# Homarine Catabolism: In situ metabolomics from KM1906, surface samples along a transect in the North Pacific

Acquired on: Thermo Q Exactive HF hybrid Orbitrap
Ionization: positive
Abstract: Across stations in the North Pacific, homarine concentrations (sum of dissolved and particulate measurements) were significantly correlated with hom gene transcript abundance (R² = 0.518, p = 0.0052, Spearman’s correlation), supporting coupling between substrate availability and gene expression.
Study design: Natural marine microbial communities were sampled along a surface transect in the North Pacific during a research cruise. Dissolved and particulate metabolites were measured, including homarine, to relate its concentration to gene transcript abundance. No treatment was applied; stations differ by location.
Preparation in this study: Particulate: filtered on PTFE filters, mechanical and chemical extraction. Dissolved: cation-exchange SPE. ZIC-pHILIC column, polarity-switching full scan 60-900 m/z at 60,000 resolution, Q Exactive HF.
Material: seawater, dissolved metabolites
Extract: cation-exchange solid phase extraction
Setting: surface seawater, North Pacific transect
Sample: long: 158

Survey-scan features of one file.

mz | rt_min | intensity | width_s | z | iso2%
103.087 | 19.92 | 1.6e4 | 51 | - | -
178.123 | 19.94 | 1.6e4 | 25 | - | -
380.859 | 19.95 | 1.8e4 | 19 | - | -
240.142 | 19.95 | 1.6e4 | 16 | - | -
172.133 | 19.95 | 1.5e4 | 18 | - | -
77.039 | 19.98 | 3.2e4 | 4 | - | -
163.033 | 19.98 | 1.9e4 | 92 | - | -
496.872 | 20.00 | 2.3e4 | 24 | - | -
107.967 | 20.00 | 1.9e4 | 136 | - | -
340.866 | 20.00 | 1.6e4 | 25 | - | -
280.911 | 20.00 | 1.5e4 | 17 | - | -
275.928 | 20.01 | 2.5e4 | 20 | - | -
197.009 | 20.01 | 1.7e4 | 90 | - | -
166.050 | 20.01 | 1.6e4 | 28 | - | -
313.984 | 20.01 | 1.6e4 | 46 | - | -
174.001 | 20.01 | 1.6e4 | 17 | - | -
209.154 | 20.03 | 1.8e4 | 25 | - | -
184.889 | 20.03 | 1.7e4 | 8 | - | -
419.894 | 20.03 | 1.6e4 | 21 | - | -
111.081 | 20.03 | 1.5e4 | 10 | - | -
322.867 | 20.05 | 1.6e4 | 25 | - | -
298.910 | 20.06 | 1.7e4 | 26 | - | -
375.903 | 20.06 | 1.7e4 | 15 | - | -
100.025 | 20.08 | 2.6e4 | 221 | - | -
482.837 | 20.08 | 1.9e4 | 160 | - | -
75.094 | 20.08 | 1.5e4 | 31 | - | -
216.160 | 20.09 | 1.7e4 | 159 | - | -
480.858 | 20.09 | 1.7e4 | 11 | - | -
212.165 | 20.11 | 1.9e4 | 70 | - | -
328.834 | 20.11 | 1.6e4 | 25 | - | -
188.128 | 20.14 | 2.0e4 | 49 | - | -
375.938 | 20.16 | 7.5e4 | 181 | - | -
300.977 | 20.17 | 1.9e4 | 102 | - | -
124.041 | 20.20 | 3.8e4 | 17 | - | -
280.984 | 20.22 | 2.5e4 | 75 | - | -
210.930 | 20.22 | 2.1e4 | 74 | - | -
303.903 | 20.22 | 1.6e4 | 21 | - | -
376.938 | 20.22 | 1.6e4 | 57 | - | -
411.056 | 20.22 | 1.6e4 | 7 | - | -
356.881 | 20.23 | 3.4e4 | 135 | - | -
112.087 | 20.23 | 2.1e4 | 38 | - | -
479.863 | 20.23 | 2.0e4 | 130 | - | -
143.011 | 20.23 | 1.7e4 | 49 | - | -
424.865 | 20.23 | 1.6e4 | 6 | - | -
239.128 | 20.23 | 1.6e4 | 12 | - | -
96.056 | 20.25 | 5.6e4 | 12 | - | -
77.039 | 20.25 | 4.6e4 | 28 | - | -
198.001 | 20.25 | 3.9e4 | 174 | - | -
85.052 | 20.25 | 3.5e4 | 18 | - | -
97.051 | 20.25 | 2.3e4 | 11 | - | -
159.022 | 20.25 | 2.1e4 | 22 | - | -
159.065 | 20.25 | 2.0e4 | 136 | - | -
126.053 | 20.25 | 1.6e4 | 15 | - | -
506.852 | 20.25 | 1.6e4 | 38 | - | -
220.926 | 20.26 | 8.5e4 | 187 | - | -
290.885 | 20.26 | 1.6e4 | 27 | - | -
335.979 | 20.28 | 2.0e4 | 147 | - | -
186.186 | 20.28 | 1.9e4 | 98 | - | -
255.116 | 20.28 | 1.8e4 | 15 | - | -
316.954 | 20.28 | 1.6e4 | 6 | - | -
234.134 | 20.30 | 2.0e4 | 71 | - | -
378.875 | 20.30 | 2.0e4 | 29 | - | -
127.076 | 20.30 | 1.7e4 | 43 | - | -
111.039 | 20.30 | 1.6e4 | 9 | - | -
143.049 | 20.30 | 1.6e4 | 36 | - | -
73.040 | 20.30 | 1.5e4 | 42 | - | -
378.901 | 20.31 | 4.9e4 | 148 | - | -
346.982 | 20.31 | 3.3e4 | 134 | - | -
277.098 | 20.31 | 3.3e4 | 115 | - | -
156.138 | 20.31 | 2.2e4 | 96 | - | -
420.332 | 20.31 | 1.9e4 | 127 | - | -
108.081 | 20.31 | 1.6e4 | 59 | - | -
111.117 | 20.31 | 1.5e4 | 19 | - | -
218.937 | 20.33 | 6.6e4 | 183 | - | -
106.972 | 20.33 | 3.5e4 | 48 | - | -
239.932 | 20.33 | 2.5e4 | 79 | - | -
265.178 | 20.33 | 1.9e4 | 104 | - | -
228.105 | 20.33 | 1.8e4 | 72 | - | -
163.033 | 20.33 | 1.8e4 | 53 | - | -
172.116 | 20.33 | 1.5e4 | 9 | - | -
351.938 | 20.34 | 5.8e4 | 141 | - | -
244.191 | 20.34 | 5.6e4 | 597 | - | -
412.889 | 20.34 | 2.1e4 | 79 | - | -
183.102 | 20.34 | 1.9e4 | 35 | - | -
188.948 | 20.34 | 1.8e4 | 62 | - | -
258.917 | 20.34 | 1.6e4 | 81 | - | -
187.126 | 20.34 | 1.6e4 | 20 | - | -
87.067 | 20.34 | 1.5e4 | 31 | - | -
199.054 | 20.36 | 3.1e4 | 105 | - | -
104.107 | 20.36 | 1.6e4 | 48 | - | -
95.086 | 20.37 | 3.5e4 | 127 | - | -
256.984 | 20.37 | 3.0e4 | 59 | - | -
447.926 | 20.37 | 1.7e4 | 6 | - | -
121.973 | 20.37 | 1.7e4 | 13 | - | -
340.916 | 20.37 | 1.6e4 | 22 | - | -
304.937 | 20.39 | 2.6e4 | 97 | - | -
180.940 | 20.39 | 2.3e4 | 86 | - | -
171.102 | 20.39 | 1.9e4 | 56 | - | -
98.061 | 20.39 | 1.5e4 | 78 | - | -
70.041 | 20.40 | 2.2e4 | 22 | - | -
